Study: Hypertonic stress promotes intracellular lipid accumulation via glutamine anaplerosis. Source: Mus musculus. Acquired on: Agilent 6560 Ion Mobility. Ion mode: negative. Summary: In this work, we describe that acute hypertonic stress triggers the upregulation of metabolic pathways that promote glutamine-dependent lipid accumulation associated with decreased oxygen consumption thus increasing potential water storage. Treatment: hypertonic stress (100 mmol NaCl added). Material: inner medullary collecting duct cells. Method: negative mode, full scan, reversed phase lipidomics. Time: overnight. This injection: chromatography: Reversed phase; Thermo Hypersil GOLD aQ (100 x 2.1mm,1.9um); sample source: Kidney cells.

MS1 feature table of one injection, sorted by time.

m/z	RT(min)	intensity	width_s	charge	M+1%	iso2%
517.254	11.13	1.1e4	6	-	-	-
523.505	11.13	1.1e4	9	-	-	-
614.312	11.13	1.1e4	8	-	-	-
581.544	11.13	1.1e4	10	-	-	-
465.431	11.13	1.1e4	95	-	-	-
705.601	11.13	1.1e4	10	-	-	-
509.420	11.13	1.0e4	9	-	-	-
383.279	11.13	1.0e4	10	-	-	-
567.460	11.13	1.0e4	10	-	-	-
879.697	11.13	1.0e4	7	-	-	-
552.265	11.13	9.6e3	9	-	-	-
654.327	11.13	9.4e3	7	-	-	-
515.283	11.13	9.0e3	8	-	-	-
535.508	11.13	9.0e3	8	-	-	-
624.288	11.13	8.8e3	6	-	-	-
869.520	11.15	2.4e4	10	1	56	-
806.532	11.15	2.3e4	9	-	-	-
692.463	11.15	2.3e4	9	1	60	-
679.584	11.15	2.1e4	12	-	-	-
127.040	11.15	2.0e4	11	-	-	-
609.499	11.15	1.9e4	10	1	51	-
865.586	11.15	1.9e4	5	-	-	-
737.613	11.15	1.8e4	10	-	-	-
792.549	11.15	1.7e4	9	1	72	-
677.568	11.15	1.6e4	12	-	-	-
735.613	11.15	1.6e4	10	-	-	-
1173.760	11.15	1.5e4	8	1	80	-
265.148	11.15	1.5e4	9	-	-	-
551.466	11.15	1.5e4	11	-	-	-
1211.751	11.15	1.4e4	5	-	-	-
403.196	11.15	1.3e4	10	-	-	-
753.609	11.15	1.3e4	9	-	-	-
445.242	11.15	1.3e4	12	-	-	-
447.221	11.15	1.3e4	9	-	-	-
533.294	11.15	1.3e4	9	-	-	-
777.614	11.15	1.2e4	7	-	-	-
625.339	11.15	1.2e4	7	-	-	-
519.279	11.15	1.2e4	9	-	-	-
579.497	11.15	1.2e4	11	-	-	-
549.327	11.15	1.2e4	10	-	-	-
865.694	11.15	1.2e4	10	-	-	-
687.346	11.15	1.2e4	7	-	-	-
667.551	11.15	1.2e4	10	-	-	-
691.359	11.15	1.2e4	7	-	-	-
637.334	11.15	1.2e4	7	-	-	-
355.285	11.15	1.2e4	10	-	-	-
615.316	11.15	1.2e4	9	-	-	-
329.159	11.15	1.2e4	15	-	-	-
313.238	11.15	1.1e4	18	-	-	-
569.302	11.15	1.1e4	7	-	-	-
715.386	11.15	1.1e4	5	-	-	-
641.342	11.15	1.1e4	4	-	-	-
791.655	11.15	1.1e4	10	-	-	-
573.323	11.15	1.1e4	7	-	-	-
493.262	11.15	1.1e4	7	-	-	-
317.159	11.15	1.1e4	18	-	-	-
299.150	11.15	1.0e4	9	-	-	-
661.571	11.15	1.0e4	7	-	-	-
679.360	11.15	1.0e4	6	-	-	-
389.181	11.15	1.0e4	10	-	-	-
599.310	11.15	1.0e4	4	-	-	-
688.345	11.15	1.0e4	4	-	-	-
608.291	11.15	1.0e4	9	-	-	-
425.361	11.15	9.9e3	4	-	-	-
671.343	11.15	9.9e3	7	-	-	-
607.366	11.15	9.9e3	7	-	-	-
707.378	11.15	9.8e3	5	-	-	-
710.596	11.15	9.8e3	8	-	-	-
571.291	11.15	9.7e3	8	-	-	-
626.300	11.15	9.6e3	7	-	-	-
443.226	11.15	9.6e3	7	-	-	-
738.630	11.15	9.5e3	7	-	-	-
752.627	11.15	9.4e3	9	-	-	-
655.422	11.15	9.4e3	5	-	-	-
287.116	11.15	9.3e3	10	-	-	-
512.237	11.15	8.9e3	6	-	-	-
421.189	11.16	3.0e4	10	-	-	-
780.517	11.16	2.9e4	8	-	-	-
705.470	11.16	2.8e4	7	1	47	-
813.487	11.16	2.7e4	7	1	60	-
717.469	11.16	2.6e4	9	-	-	-
807.519	11.16	2.5e4	7	-	-	-
806.525	11.16	2.5e4	7	-	-	-
793.494	11.16	2.5e4	9	-	-	-
781.506	11.16	2.2e4	5	-	-	-
155.071	11.16	2.0e4	11	-	-	-
111.045	11.16	1.9e4	10	-	-	-
756.519	11.16	1.8e4	6	-	-	-
691.586	11.16	1.7e4	10	-	-	-
903.558	11.16	1.6e4	8	-	-	-
547.311	11.16	1.5e4	11	-	-	-
805.473	11.16	1.4e4	5	-	-	-
507.278	11.16	1.4e4	10	-	-	-
705.345	11.16	1.3e4	9	-	-	-
893.531	11.16	1.3e4	6	-	-	-
601.316	11.16	1.3e4	8	-	-	-
581.312	11.16	1.2e4	8	-	-	-
591.336	11.16	1.2e4	6	-	-	-
828.572	11.16	1.2e4	11	-	-	-
694.594	11.16	1.2e4	9	-	-	-
851.688	11.16	1.2e4	9	-	-	-
617.315	11.16	1.2e4	7	-	-	-
565.321	11.16	1.2e4	5	-	-	-
589.320	11.16	1.2e4	9	-	-	-
673.351	11.16	1.2e4	7	-	-	-
139.076	11.16	1.2e4	9	-	-	-
605.352	11.16	1.2e4	8	-	-	-
659.342	11.16	1.2e4	9	-	-	-
137.060	11.16	1.2e4	8	-	-	-
607.315	11.16	1.2e4	6	-	-	-
339.199	11.16	1.1e4	8	-	-	-
639.344	11.16	1.1e4	9	-	-	-
802.554	11.16	1.1e4	7	-	-	-
511.262	11.16	1.1e4	7	-	-	-
589.282	11.16	1.1e4	9	-	-	-
545.254	11.16	1.1e4	8	-	-	-
547.266	11.16	1.1e4	8	-	-	-
657.353	11.16	1.1e4	8	-	-	-
635.316	11.16	1.1e4	7	-	-	-
629.321	11.16	1.1e4	8	-	-	-
517.298	11.16	1.1e4	9	-	-	-
583.310	11.16	1.0e4	7	-	-	-
609.331	11.16	1.0e4	6	-	-	-
612.310	11.16	1.0e4	7	-	-	-
559.308	11.16	1.0e4	6	-	-	-
541.279	11.16	1.0e4	4	-	-	-
501.228	11.16	1.0e4	5	-	-	-
611.315	11.16	9.9e3	7	-	-	-
487.287	11.16	9.8e3	10	-	-	-
593.300	11.16	9.6e3	6	-	-	-
327.216	11.16	9.6e3	8	-	-	-
695.368	11.16	9.4e3	8	-	-	-
327.253	11.16	9.4e3	8	-	-	-
577.279	11.16	9.2e3	8	-	-	-
489.229	11.16	9.2e3	8	-	-	-
668.341	11.16	9.0e3	7	-	-	-
849.714	11.16	9.0e3	9	-	-	-
788.533	11.18	2.9e4	10	1	66	68
768.555	11.18	2.5e4	7	-	-	-
511.325	11.18	2.4e4	8	-	-	-
245.103	11.18	2.3e4	11	-	-	-
810.555	11.18	2.2e4	7	-	-	-
901.539	11.18	1.7e4	5	-	-	-
563.231	11.18	1.6e4	6	-	-	-
723.616	11.18	1.5e4	7	-	-	-
613.319	11.18	1.5e4	8	-	-	-
129.056	11.18	1.5e4	13	-	-	-
747.381	11.18	1.5e4	8	-	-	-
297.153	11.18	1.5e4	9	-	-	-
823.665	11.18	1.5e4	11	-	-	-
523.272	11.18	1.4e4	8	-	-	-
273.134	11.18	1.3e4	29	-	-	-
461.237	11.18	1.3e4	10	-	-	-
754.505	11.18	1.3e4	6	-	-	-
561.289	11.18	1.3e4	9	-	-	-
830.477	11.18	1.2e4	6	-	-	-
503.285	11.18	1.2e4	10	-	-	-
617.305	11.18	1.2e4	9	-	-	-
199.006	11.18	1.2e4	12	-	-	-
449.239	11.18	1.2e4	10	-	-	-
387.201	11.18	1.2e4	15	-	-	-
655.346	11.18	1.2e4	6	-	-	-
567.293	11.18	1.2e4	5	-	-	-
702.510	11.18	1.2e4	4	-	-	-
825.662	11.18	1.1e4	10	-	-	-
485.256	11.18	1.1e4	6	-	-	-
529.299	11.18	1.1e4	11	-	-	-
521.256	11.18	1.1e4	8	-	-	-
429.211	11.18	1.1e4	8	-	-	-
699.380	11.18	1.1e4	8	-	-	-
677.356	11.18	1.0e4	7	-	-	-
477.269	11.18	1.0e4	4	-	-	-
663.356	11.18	9.9e3	7	-	-	-
597.312	11.18	9.9e3	8	-	-	-
359.169	11.18	9.9e3	6	-	-	-
575.345	11.18	9.8e3	7	-	-	-
445.206	11.18	9.7e3	8	-	-	-
839.654	11.18	9.5e3	7	-	-	-
505.298	11.18	9.5e3	7	-	-	-
529.252	11.18	9.4e3	5	-	-	-
645.325	11.18	9.3e3	9	-	-	-
535.311	11.18	9.1e3	5	-	-	-
789.417	11.18	9.1e3	7	-	-	-
644.322	11.18	9.0e3	7	-	-	-
871.548	11.20	2.6e4	7	1	59	-
841.519	11.20	2.6e4	13	-	-	-
489.272	11.20	1.9e4	13	-	-	-
185.081	11.20	1.9e4	10	-	-	-
145.050	11.20	1.8e4	11	-	-	-
707.601	11.20	1.6e4	11	-	-	-
807.660	11.20	1.6e4	11	-	-	-
765.623	11.20	1.6e4	9	-	-	-
215.092	11.20	1.6e4	9	-	-	-
809.659	11.20	1.4e4	10	-	-	-
735.645	11.20	1.4e4	8	-	-	-
563.305	11.20	1.4e4	8	-	-	-
491.278	11.20	1.3e4	9	-	-	-
585.309	11.20	1.3e4	7	-	-	-
415.232	11.20	1.2e4	12	-	-	-
187.061	11.20	1.2e4	8	-	-	-
621.331	11.20	1.2e4	6	-	-	-
855.493	11.20	1.2e4	4	-	-	-
619.316	11.20	1.2e4	7	-	-	-
587.310	11.20	1.2e4	8	-	-	-
503.245	11.20	1.2e4	9	-	-	-
551.298	11.20	1.1e4	9	-	-	-
143.071	11.20	1.1e4	6	-	-	-
201.076	11.20	1.1e4	7	-	-	-
867.692	11.20	1.1e4	8	-	-	-
561.322	11.20	1.1e4	8	-	-	-
357.189	11.20	1.1e4	10	-	-	-
169.087	11.20	1.1e4	7	-	-	-
723.644	11.20	1.1e4	9	-	-	-
315.144	11.20	1.1e4	11	-	-	-
647.335	11.20	1.1e4	8	-	-	-
661.343	11.20	1.1e4	8	-	-	-
589.356	11.20	1.1e4	7	-	-	-
703.358	11.20	1.0e4	7	-	-	-
623.341	11.20	1.0e4	6	-	-	-
643.336	11.20	1.0e4	7	-	-	-
733.385	11.20	1.0e4	7	-	-	-
489.309	11.20	1.0e4	4	-	-	-
729.378	11.20	1.0e4	6	-	-	-
525.285	11.20	1.0e4	6	-	-	-
853.688	11.20	1.0e4	4	-	-	-
391.197	11.20	1.0e4	6	-	-	-
467.409	11.20	9.8e3	10	-	-	-
577.320	11.20	9.3e3	4	-	-	-
893.708	11.20	9.2e3	8	-	-	-
869.687	11.20	9.0e3	8	-	-	-
713.383	11.20	9.0e3	5	-	-	-
721.632	11.21	2.3e4	7	-	-	-
231.087	11.21	2.1e4	13	-	-	-
665.562	11.21	1.9e4	12	-	-	-
637.557	11.21	1.8e4	12	-	-	-
709.593	11.21	1.7e4	13	-	-	-
649.575	11.21	1.7e4	11	-	-	-
737.623	11.21	1.7e4	11	-	-	-
653.559	11.21	1.5e4	9	-	-	-
793.657	11.21	1.5e4	10	-	-	-
679.618	11.21	1.5e4	11	-	-	-
677.604	11.21	1.4e4	12	-	-	-
495.441	11.21	1.4e4	13	-	-	-
431.227	11.21	1.4e4	13	-	-	-
545.294	11.21	1.3e4	11	-	-	-
767.627	11.21	1.3e4	10	-	-	-
675.349	11.21	1.3e4	8	-	-	-
481.427	11.21	1.3e4	12	-	-	-
777.661	11.21	1.3e4	10	-	-	-
345.155	11.21	1.3e4	12	-	-	-
373.186	11.21	1.2e4	14	-	-	-
639.554	11.21	1.2e4	11	-	-	-
475.256	11.21	1.2e4	11	-	-	-
933.538	11.21	1.2e4	9	-	-	-
720.620	11.21	1.1e4	7	-	-	-
501.268	11.21	1.1e4	8	-	-	-
680.586	11.21	1.1e4	10	-	-	-
649.609	11.21	1.1e4	9	-	-	-
341.232	11.21	1.1e4	10	-	-	-
631.317	11.21	1.1e4	7	-	-	-
652.556	11.21	1.1e4	9	-	-	-
535.270	11.21	1.0e4	6	-	-	-
433.243	11.21	1.0e4	10	-	-	-
459.255	11.21	1.0e4	9	-	-	-
835.678	11.21	1.0e4	6	-	-	-
683.370	11.21	9.3e3	7	-	-	-
923.720	11.21	9.3e3	7	-	-	-
533.258	11.21	9.3e3	6	-	-	-
401.180	11.21	9.0e3	6	-	-	-
749.628	11.23	2.2e4	10	1	48	76
565.518	11.23	1.9e4	22	-	-	-
918.547	11.23	1.8e4	8	1	77	-
605.549	11.23	1.6e4	11	-	-	-
665.602	11.23	1.4e4	11	-	-	-
273.098	11.23	1.2e4	12	-	-	-
539.497	11.23	1.1e4	9	-	-	-
539.466	11.23	1.1e4	11	-	-	-
659.515	11.23	1.1e4	6	-	-	-
259.118	11.23	1.1e4	9	-	-	-
517.263	11.23	1.1e4	6	-	-	-
711.606	11.23	9.7e3	6	-	-	-
734.480	11.24	2.7e4	12	1	50	-
129.019	11.26	2.1e4	6	-	-	-
709.038	11.26	9.0e3	65	-	-	-
701.038	11.26	8.7e3	66	-	-	-
664.418	11.29	1.6e4	9	-	-	-
527.023	11.29	1.1e4	65	-	-	-
692.451	11.29	1.0e4	8	-	-	-
853.566	11.29	1.0e4	8	-	-	-
267.004	11.29	8.0e3	5	-	-	-
694.430	11.31	1.1e4	7	-	-	-
817.049	11.31	9.3e3	63	-	-	-
639.034	11.31	8.2e3	5	-	-	-
813.536	11.34	2.2e4	10	1	48	-
1449.064	11.34	1.2e4	13	1	80	-
204.991	11.34	1.2e4	59	-	-	-
242.991	11.34	1.2e4	18	-	-	-
192.991	11.34	1.1e4	47	-	-	-
437.016	11.34	1.1e4	64	-	-	-
259.001	11.34	1.1e4	47	-	-	-
591.030	11.34	1.0e4	66	-	-	-
509.022	11.34	1.0e4	65	-	-	-
445.017	11.34	1.0e4	11	-	-	-
685.039	11.34	9.0e3	66	-	-	-
209.003	11.34	8.3e3	13	-	-	-
1446.094	11.34	8.2e3	5	1	115	-
685.528	11.36	2.1e4	10	1	41	-
1475.071	11.36	1.5e4	16	1	73	49
341.005	11.36	1.3e4	49	-	-	-
269.001	11.36	1.2e4	63	-	-	-
383.011	11.36	1.2e4	63	-	-	-
307.005	11.36	1.1e4	11	-	-	-
661.034	11.36	1.1e4	65	-	-	-
545.024	11.36	1.1e4	65	-	-	-
411.010	11.36	1.0e4	11	-	-	-
495.020	11.36	1.0e4	67	-	-	-
365.010	11.36	9.8e3	54	-	-	-
655.035	11.36	9.5e3	65	-	-	-
457.017	11.36	9.3e3	66	-	-	-
745.041	11.36	9.0e3	64	-	-	-
878.575	11.36	8.7e3	10	-	-	-
553.028	11.36	8.5e3	7	-	-	-
660.460	11.38	2.0e4	19	1	42	-
236.997	11.38	1.1e4	50	-	-	-
569.026	11.38	1.1e4	64	-	-	-
419.012	11.38	1.0e4	65	-	-	-
313.006	11.38	1.0e4	48	-	-	-
659.035	11.38	1.0e4	64	-	-	-
329.005	11.38	9.6e3	49	-	-	-
321.006	11.38	9.1e3	8	-	-	-
254.994	11.38	8.7e3	10	-	-	-
339.007	11.39	1.2e4	63	-	-	-
465.017	11.39	1.1e4	65	-	-	-
226.996	11.39	1.1e4	41	-	-	-
194.989	11.39	1.1e4	48	-	-	-
479.019	11.39	1.0e4	63	-	-	-
447.016	11.39	1.0e4	63	-	-	-
551.025	11.39	1.0e4	66	-	-	-
693.037	11.39	1.0e4	37	-	-	-
417.012	11.39	9.9e3	67	-	-	-
689.038	11.39	9.5e3	65	-	-	-
375.004	11.39	9.4e3	11	-	-	-
343.005	11.39	9.0e3	29	-	-	-
423.011	11.41	1.3e4	62	-	-	-
401.009	11.41	1.3e4	32	-	-	-
319.002	11.41	1.3e4	53	-	-	-
806.505	11.41	1.2e4	18	-	-	-
515.021	11.41	1.1e4	65	-	-	-
291.005	11.41	1.1e4	48	-	-	-
469.019	11.41	1.1e4	62	-	-	-
601.030	11.41	1.0e4	66	-	-	-
721.041	11.41	1.0e4	51	-	-	-
317.003	11.41	1.0e4	66	-	-	-
543.025	11.41	1.0e4	65	-	-	-
633.033	11.41	1.0e4	66	-	-	-
304.997	11.41	1.0e4	8	-	-	-
651.034	11.41	9.9e3	55	-	-	-
589.029	11.41	9.7e3	65	-	-	-
523.022	11.41	9.6e3	64	-	-	-
587.028	11.41	9.6e3	63	-	-	-
619.031	11.41	9.6e3	64	-	-	-
575.027	11.41	9.5e3	64	-	-	-
703.040	11.41	9.5e3	65	-	-	-
671.037	11.41	9.2e3	63	-	-	-
297.001	11.41	9.1e3	36	-	-	-
461.017	11.41	8.8e3	63	-	-	-
266.999	11.41	8.8e3	18	-	-	-
293.000	11.41	8.7e3	16	-	-	-
455.015	11.43	1.2e4	64	-	-	-
405.014	11.43	1.2e4	62	-	-	-
487.019	11.43	1.1e4	63	-	-	-
264.991	11.43	1.1e4	41	-	-	-
345.008	11.43	1.1e4	60	-	-	-
751.043	11.43	9.6e3	59	-	-	-
335.004	11.43	9.5e3	51	-	-	-
647.033	11.43	9.5e3	64	-	-	-
325.002	11.43	9.5e3	46	-	-	-
457.013	11.43	8.5e3	13	-	-	-
791.045	11.43	8.4e3	66	-	-	-
257.004	11.43	8.0e3	12	-	-	-
816.503	11.44	2.3e4	11	1	46	-
757.501	11.44	1.6e4	11	-	-	-
369.002	11.44	1.2e4	10	-	-	-
1452.031	11.44	1.1e4	6	1	83	-
431.013	11.44	1.1e4	50	-	-	-
595.026	11.44	1.0e4	64	-	-	-
765.510	11.44	1.0e4	16	-	-	-
451.015	11.44	9.8e3	11	-	-	-
919.552	11.44	9.8e3	7	-	-	-
427.015	11.44	9.7e3	62	-	-	-
747.042	11.44	8.6e3	10	-	-	-
713.039	11.44	8.5e3	63	-	-	-
843.051	11.44	8.5e3	65	-	-	-
187.000	11.44	8.4e3	25	-	-	-
688.489	11.46	2.8e4	10	1	37	-
804.521	11.46	2.0e4	11	1	52	-
351.007	11.46	1.2e4	52	-	-	-
1561.035	11.46	1.1e4	5	1	89	-
493.020	11.46	1.0e4	65	-	-	-
301.004	11.46	1.0e4	24	-	-	-
